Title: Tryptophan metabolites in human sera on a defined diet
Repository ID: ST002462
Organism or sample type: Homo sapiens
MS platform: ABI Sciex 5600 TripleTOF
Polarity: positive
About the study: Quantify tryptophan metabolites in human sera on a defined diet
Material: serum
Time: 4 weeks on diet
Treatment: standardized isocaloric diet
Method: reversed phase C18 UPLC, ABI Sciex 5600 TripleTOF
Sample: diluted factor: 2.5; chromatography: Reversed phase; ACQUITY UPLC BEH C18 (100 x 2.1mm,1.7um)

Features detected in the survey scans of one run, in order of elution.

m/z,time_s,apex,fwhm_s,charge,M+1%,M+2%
299.292,973,1.4e2,69,-,-,-
355.152,973,8.3e1,16,-,-,-
208.191,975,7.9e2,9,-,-,-
266.202,975,7.2e2,7,-,-,-
334.308,975,7.1e2,9,-,-,-
193.177,975,5.6e2,9,-,-,-
198.205,975,5.5e2,7,-,-,-
123.108,975,1.6e2,78,-,-,-
362.342,975,1.2e2,11,-,-,-
403.818,975,1.0e2,16,-,-,-
395.410,978,1.5e2,41,1,40,-
416.414,978,9.9e1,21,-,-,-
214.202,980,5.5e2,9,-,-,-
431.403,980,1.8e2,55,-,-,-
118.132,980,8.2e1,41,-,-,-
161.147,980,7.8e1,23,-,-,-
94.072,980,7.5e1,74,-,-,-
397.802,980,7.0e1,60,-,-,-
433.815,980,6.1e1,18,-,-,-
115.102,980,5.0e1,18,-,-,-
265.281,982,6.1e2,16,1,18,-
285.253,982,2.0e2,11,-,-,-
417.338,982,1.7e2,23,-,-,-
367.375,982,1.3e2,11,-,-,-
442.350,982,1.1e2,32,-,-,-
393.253,982,1.1e2,18,-,-,-
433.342,982,1.1e2,9,-,-,-
471.402,982,1.0e2,21,-,-,-
257.277,982,9.2e1,18,-,-,-
363.206,982,7.0e1,23,-,-,-
406.838,982,6.9e1,9,-,-,-
227.223,982,6.7e1,11,-,-,-
151.088,982,6.2e1,9,-,-,-
281.278,984,3.5e2,11,-,-,-
371.144,984,1.1e2,57,-,-,-
398.332,984,7.7e1,14,-,-,-
103.964,984,7.6e1,53,-,-,-
280.193,984,5.4e1,21,-,-,-
337.312,987,7.3e2,9,-,-,-
487.403,987,2.8e2,18,-,-,-
245.252,987,2.4e2,34,-,-,-
375.331,987,2.1e2,28,-,-,-
409.316,987,1.7e2,18,-,-,-
264.269,987,1.6e2,9,-,-,-
475.437,987,1.5e2,28,-,-,-
418.424,987,1.4e2,32,-,-,-
267.295,987,6.9e1,21,-,-,-
431.834,987,6.5e1,16,-,-,-
371.206,987,6.0e1,44,-,-,-
147.130,989,7.0e2,9,-,-,-
153.141,989,5.2e2,9,-,-,-
121.111,989,4.0e2,9,-,-,-
95.092,989,3.3e2,18,-,-,-
80.055,989,3.2e2,83,-,-,-
81.075,989,3.2e2,7,-,-,-
306.311,989,2.2e2,14,-,-,-
119.095,989,1.8e2,14,-,-,-
392.382,989,1.2e2,69,-,-,-
369.350,989,9.9e1,14,-,-,-
404.835,989,8.2e1,23,-,-,-
412.351,989,7.7e1,18,-,-,-
240.221,991,4.0e2,16,-,-,-
387.298,991,1.9e2,23,2,61,-
383.340,991,1.7e2,34,-,-,-
189.181,991,8.5e1,23,-,-,-
406.386,994,3.2e2,101,-,-,-
417.421,994,2.4e2,67,-,-,-
371.270,994,1.5e2,16,-,-,-
327.239,994,1.2e2,18,-,-,-
435.322,996,4.5e2,23,1,37,-
488.423,996,4.3e2,14,-,-,-
444.390,996,3.4e2,23,-,-,-
467.425,996,2.0e2,44,-,-,-
405.419,996,1.3e2,14,-,-,-
360.363,996,1.3e2,21,-,-,-
349.319,996,1.2e2,11,-,-,-
359.337,996,1.1e2,48,-,-,-
373.315,996,1.0e2,14,-,-,-
209.175,998,7.0e2,7,-,-,-
211.190,998,6.6e2,14,-,-,-
243.236,998,6.1e2,14,-,-,-
323.233,998,5.0e2,14,-,-,-
193.178,998,4.6e2,9,-,-,-
123.127,998,3.9e2,16,-,-,-
109.110,998,3.9e2,9,-,-,-
335.189,998,3.8e2,11,-,-,-
223.192,998,3.6e2,11,-,-,-
137.145,998,3.3e2,11,-,-,-
175.165,998,3.2e2,14,-,-,-
301.246,998,3.0e2,11,-,-,-
179.160,998,2.3e2,14,-,-,-
317.215,998,2.2e2,9,-,-,-
321.352,998,2.1e2,21,-,-,-
195.157,998,2.1e2,14,-,-,-
237.209,998,2.1e2,16,-,-,-
321.316,998,1.3e2,18,-,-,-
416.830,998,1.2e2,25,-,-,-
151.125,998,1.2e2,28,-,-,-
283.206,998,1.0e2,28,-,-,-
149.145,998,8.7e1,14,-,-,-
328.269,998,8.5e1,11,-,-,-
398.335,998,6.6e1,16,-,-,-
51.012,998,6.1e1,18,-,-,-
257.202,1001,6.4e2,9,-,-,-
474.522,1001,5.9e2,14,1,41,-
427.296,1001,5.6e2,14,-,-,-
469.442,1001,5.3e2,11,1,28,-
352.256,1001,4.5e2,9,-,-,-
491.427,1001,4.2e2,16,1,42,-
371.357,1001,4.0e2,44,-,-,-
371.305,1001,3.3e2,14,-,-,-
349.224,1001,2.7e2,9,-,-,-
262.282,1001,2.3e2,16,-,-,-
336.819,1001,2.1e2,41,-,-,-
475.429,1001,2.1e2,16,-,-,-
473.390,1001,2.0e2,21,-,-,-
405.344,1001,1.7e2,11,-,-,-
169.138,1001,1.6e2,18,-,-,-
313.310,1001,1.6e2,21,-,-,-
496.392,1001,1.5e2,30,-,-,-
161.147,1001,1.2e2,14,-,-,-
434.345,1001,1.2e2,23,-,-,-
355.148,1001,1.1e2,16,-,-,-
295.258,1001,9.9e1,16,-,-,-
235.193,1001,9.4e1,28,-,-,-
251.227,1001,6.4e1,25,-,-,-
282.308,1001,6.0e1,16,-,-,-
357.291,1003,4.7e2,16,2,27,-
482.464,1003,3.4e2,14,-,-,-
55.044,1003,3.1e2,21,-,-,-
197.172,1003,3.0e2,14,-,-,-
236.189,1003,2.8e2,41,-,-,-
213.169,1003,2.0e2,11,-,-,-
356.283,1003,1.6e2,9,-,-,-
264.297,1003,1.6e2,14,-,-,-
54.035,1003,1.4e2,11,-,-,-
311.340,1003,1.4e2,16,-,-,-
366.279,1003,1.3e2,14,-,-,-
277.248,1003,1.2e2,37,-,-,-
231.202,1003,9.1e1,16,-,-,-
390.817,1003,8.6e1,23,-,-,-
92.043,1003,8.5e1,46,-,-,-
143.971,1003,8.3e1,78,-,-,-
164.158,1003,8.1e1,32,-,-,-
322.308,1003,6.0e1,14,-,-,-
115.973,1003,5.5e1,23,-,-,-
336.364,1005,2.7e2,11,-,-,-
447.435,1005,2.4e2,48,-,-,-
367.378,1005,1.6e2,41,-,-,-
236.261,1005,1.3e2,16,-,-,-
357.187,1005,1.1e2,25,-,-,-
445.377,1005,1.0e2,23,-,-,-
350.334,1007,5.9e2,57,2,44,-
465.412,1010,4.0e2,11,-,-,-
135.128,1012,7.3e2,7,-,-,-
153.140,1012,5.5e2,9,-,-,-
147.129,1012,5.2e2,7,-,-,-
239.170,1012,1.5e2,12,-,-,-
255.223,1012,6.6e1,18,-,-,-
402.817,1012,5.9e1,23,-,-,-
393.878,1014,9.9e1,120,-,-,-
229.239,1017,7.1e2,9,-,-,-
281.278,1017,4.0e2,25,-,-,-
343.299,1017,2.6e2,18,-,-,-
207.194,1017,1.2e2,14,-,-,-
349.325,1017,7.9e1,16,-,-,-
481.311,1019,1.6e2,30,-,-,-
489.412,1019,1.5e2,30,-,-,-
275.194,1019,9.3e1,23,-,-,-
251.151,1019,5.9e1,28,-,-,-
471.393,1019,5.7e1,16,-,-,-
271.290,1019,5.2e1,23,-,-,-
317.142,1021,1.3e2,28,-,-,-
395.410,1021,9.5e1,21,-,-,-
372.361,1021,9.2e1,9,-,-,-
416.408,1021,8.7e1,9,-,-,-
311.294,1021,8.1e1,11,-,-,-
475.295,1021,8.1e1,11,-,-,-
425.332,1021,7.4e1,11,-,-,-
431.294,1021,4.8e1,16,-,-,-
185.172,1021,4.4e1,16,-,-,-
365.336,1021,3.7e1,16,-,-,-
436.393,1024,7.4e2,21,1,32,-
113.142,1024,5.1e2,23,1,12,-
352.360,1024,4.4e2,16,1,35,-
429.290,1024,2.8e2,21,-,-,-
374.344,1024,2.2e2,18,-,-,-
451.426,1024,1.7e2,23,-,-,-
412.007,1024,1.7e2,21,-,-,-
443.382,1024,1.5e2,18,-,-,-
469.369,1024,1.5e2,9,-,-,-
318.226,1024,7.9e1,9,-,-,-
332.155,1024,7.8e1,16,-,-,-
297.273,1024,7.0e1,28,-,-,-
354.254,1026,7.9e2,9,1,23,18
280.294,1026,5.6e2,11,-,-,-
429.369,1026,4.5e2,9,-,-,-
417.420,1026,1.9e2,23,1,41,-
406.339,1026,1.8e2,9,-,-,-
291.302,1026,1.5e2,7,-,-,-
